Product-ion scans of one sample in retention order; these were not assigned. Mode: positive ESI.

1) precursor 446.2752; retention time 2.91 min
132.100: 621
136.061: 10000
137.048: 1088
203.108: 912
258.112: 583
267.114: 544
291.190: 466
428.194: 486
446.274: 7671

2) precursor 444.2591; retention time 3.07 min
94.037: 478
109.102: 491
119.088: 573
125.095: 546
136.062: 10000
137.064: 1582
149.132: 491
161.132: 478
385.164: 737
444.257: 5005

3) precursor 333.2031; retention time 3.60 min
109.031: 769
123.118: 662
165.092: 805
213.151: 501
331.207: 483
333.203: 10000

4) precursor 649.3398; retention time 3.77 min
149.010: 327
217.035: 245
219.053: 390
248.130: 381
252.128: 354
287.187: 336
333.156: 762
333.655: 427
348.088: 254
437.211: 318
487.285: 3130
487.369: 245
487.411: 236
488.285: 608
628.984: 454
646.331: 554
646.816: 245
649.339: 10000

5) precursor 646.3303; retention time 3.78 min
121.101: 1443
163.064: 1289
211.201: 5156
229.217: 2217
285.193: 1804
285.242: 8555
286.251: 1237
303.249: 10000
304.257: 2937
333.150: 2166
333.660: 3145
334.159: 1598
437.195: 2113
465.307: 3093
487.284: 1547
503.071: 2217
568.201: 1495
643.337: 1495

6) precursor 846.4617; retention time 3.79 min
153.071: 731
437.191: 635
468.208: 481
554.251: 481
649.341: 692
662.340: 635
675.965: 673
724.350: 865
729.387: 558
730.394: 731
747.393: 461
846.459: 10000

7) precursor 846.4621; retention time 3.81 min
444.248: 599
468.200: 1021
508.293: 517
554.233: 327
662.340: 993
663.335: 762
724.356: 612
725.376: 531
729.376: 816
730.399: 517
747.383: 681
748.402: 558
782.473: 476
846.464: 10000

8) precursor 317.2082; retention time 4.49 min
161.097: 667
299.193: 1704
300.197: 682
317.209: 10000

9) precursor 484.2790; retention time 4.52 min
95.910: 1593
123.123: 2700
156.037: 2832
211.204: 7656
252.126: 1239
261.134: 1416
275.035: 1151
285.241: 4248
286.243: 3716
293.059: 1903
303.252: 10000
304.255: 4690
447.299: 1151
484.275: 3982

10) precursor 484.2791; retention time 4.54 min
109.104: 2061
112.994: 2181
177.005: 1455
190.056: 2485
195.022: 2424
211.205: 5518
212.208: 2000
217.037: 1818
285.240: 7153
287.322: 2485
303.252: 10000
304.253: 5757
305.254: 1758
311.066: 3333
371.963: 2485
484.273: 3333

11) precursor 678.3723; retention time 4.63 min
138.054: 975
260.131: 630
300.122: 549
306.167: 1382
307.170: 874
367.176: 549
401.241: 2073
512.270: 2561
513.271: 1057
514.285: 529
678.374: 10000

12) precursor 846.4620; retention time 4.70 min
301.177: 318
307.140: 440
401.238: 326
445.246: 394
468.214: 667
469.208: 424
568.255: 341
662.342: 629
663.347: 606
664.343: 334
667.327: 326
724.350: 485
725.357: 660
729.386: 508
730.380: 334
747.395: 462
825.476: 356
846.462: 10000

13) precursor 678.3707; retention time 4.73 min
235.137: 703
282.106: 1134
300.120: 2313
306.116: 544
306.166: 3289
307.159: 544
317.181: 1179
382.167: 635
401.236: 1904
402.242: 907
413.204: 567
416.727: 793
481.231: 998
512.205: 862
512.273: 4717
513.272: 1520
614.253: 567
678.370: 10000

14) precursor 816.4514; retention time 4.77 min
184.075: 892
452.221: 927
453.230: 429
524.231: 772
595.128: 635
632.332: 1613
633.321: 463
699.375: 909
700.378: 532
701.396: 429
813.447: 652
816.452: 10000

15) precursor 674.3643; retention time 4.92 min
159.031: 1694
163.058: 2119
228.062: 1653
239.237: 5425
257.245: 1737
266.152: 1694
275.157: 2330
299.300: 1737
313.273: 9111
314.275: 1864
331.283: 10000
332.285: 2627
347.177: 3728
347.678: 2839
357.192: 1864
493.335: 2330
515.319: 2034
595.245: 2034

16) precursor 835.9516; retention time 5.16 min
373.663: 926
423.725: 870
647.351: 741
715.399: 574
830.459: 797
831.468: 8037
832.474: 10000
833.474: 4758
834.424: 593

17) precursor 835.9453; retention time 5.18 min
441.698: 635
647.355: 435
709.383: 1016
732.415: 490
830.489: 726
831.362: 726
831.474: 8677
831.560: 671
832.476: 10000
833.478: 2632

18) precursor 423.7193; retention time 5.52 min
105.073: 1214
121.098: 1236
195.014: 773
283.078: 861
306.133: 1104
325.122: 1148
333.109: 795
338.135: 1016
351.197: 927
354.114: 773
356.150: 2009
361.248: 971
371.111: 773
372.167: 971
412.215: 817
416.228: 1148
417.200: 1236
423.719: 10000

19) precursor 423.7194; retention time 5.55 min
184.086: 798
201.118: 699
254.147: 739
303.094: 679
317.148: 958
327.151: 718
328.120: 718
338.141: 818
343.690: 759
365.040: 958
367.197: 998
373.218: 778
386.143: 699
390.175: 718
409.712: 699
415.745: 679
417.207: 659
423.721: 10000

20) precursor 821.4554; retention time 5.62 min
228.104: 1072
331.163: 1768
331.202: 2372
359.196: 786
416.706: 1118
417.229: 740
423.720: 2054
424.216: 1208
430.231: 665
444.249: 10000
543.317: 634
718.388: 1254
808.482: 6860
808.710: 634
809.492: 1284
817.456: 5527
818.460: 3579
819.462: 1948

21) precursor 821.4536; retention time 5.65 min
217.153: 1674
228.099: 1674
262.145: 1359
331.163: 1812
331.202: 2559
359.192: 1378
416.679: 1102
423.720: 6143
424.216: 2520
444.248: 8525
445.256: 1674
808.481: 5986
809.489: 1378
816.448: 1536
817.455: 10000
818.457: 7793
819.461: 2401
821.453: 1594

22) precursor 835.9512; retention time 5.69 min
374.162: 423
408.693: 493
415.680: 690
424.224: 817
431.700: 521
433.218: 549
453.219: 591
647.345: 1014
714.391: 451
715.392: 408
732.404: 479
831.327: 690
831.469: 8110
832.357: 521
832.475: 10000
833.476: 4788

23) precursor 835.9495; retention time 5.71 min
373.164: 1008
374.165: 457
374.684: 426
423.720: 655
424.723: 540
732.411: 603
822.508: 530
829.750: 468
830.454: 457
831.473: 6963
832.286: 530
832.473: 10000
833.475: 3577

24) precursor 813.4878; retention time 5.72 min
218.115: 1230
228.099: 2271
262.144: 1797
263.148: 2189
331.163: 2607
331.200: 3176
332.170: 2230
332.203: 3838
359.194: 2515
360.199: 2013
444.250: 5039
445.251: 10000
446.254: 5176
447.251: 1351
794.465: 2028
809.489: 8120
810.492: 5894
811.496: 1460

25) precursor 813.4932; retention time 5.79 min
218.117: 2008
228.101: 2175
246.111: 1918
262.141: 1699
263.148: 2291
331.166: 3101
331.199: 4504
332.168: 1750
332.205: 3796
359.196: 3076
360.195: 1184
444.250: 4390
445.250: 6050
446.254: 2458
544.325: 1995
809.490: 10000
810.492: 6216
811.494: 2085

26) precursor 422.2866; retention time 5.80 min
131.048: 4053
146.985: 3103
183.115: 4656
189.034: 3706
228.101: 4482
243.133: 3447
266.967: 3103
296.152: 3535
305.114: 4138
315.103: 4568
338.137: 8535
356.157: 3447
361.247: 4915
362.267: 4138
415.741: 3706
417.212: 3188
418.189: 4656
422.289: 10000

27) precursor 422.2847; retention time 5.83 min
142.082: 3081
149.096: 2671
164.000: 2671
179.039: 2671
185.055: 3013
256.066: 2534
310.147: 3220
333.104: 5342
335.160: 2876
338.142: 3081
342.060: 2603
356.147: 6230
363.266: 2534
365.185: 4658
374.185: 6440
375.706: 3630
412.217: 2603
422.282: 10000

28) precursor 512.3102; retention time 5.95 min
95.089: 911
109.102: 895
155.033: 815
156.035: 958
239.237: 3611
251.043: 703
257.243: 862
266.147: 1134
293.049: 1406
313.273: 6855
314.277: 2605
315.280: 831
331.223: 735
331.284: 10000
332.284: 2252
333.294: 1071
384.187: 687
512.311: 2971

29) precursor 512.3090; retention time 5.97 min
97.103: 1221
112.992: 692
123.120: 747
217.037: 820
219.014: 729
239.236: 3079
240.245: 583
243.198: 710
266.143: 1221
269.239: 638
275.153: 1731
275.252: 583
276.145: 710
293.051: 1421
313.273: 4517
314.276: 1421
331.283: 10000
332.284: 2751

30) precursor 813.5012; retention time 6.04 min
217.154: 1913
218.119: 2035
228.101: 4668
246.111: 1981
262.143: 3730
263.147: 2673
331.167: 4287
331.200: 9038
332.172: 1710
332.205: 5386
333.204: 2524
359.194: 2998
444.248: 10000
445.252: 5630
446.258: 1682
809.487: 8481
810.489: 9893
811.500: 3894

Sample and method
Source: Alcyonacea (coral)
Mass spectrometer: maXis 4G
Preparation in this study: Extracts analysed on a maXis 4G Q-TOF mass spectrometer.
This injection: method: maXis 4G, LC-MS/MS; material: coral extract
Dataset: SIO coral
Tags: coral
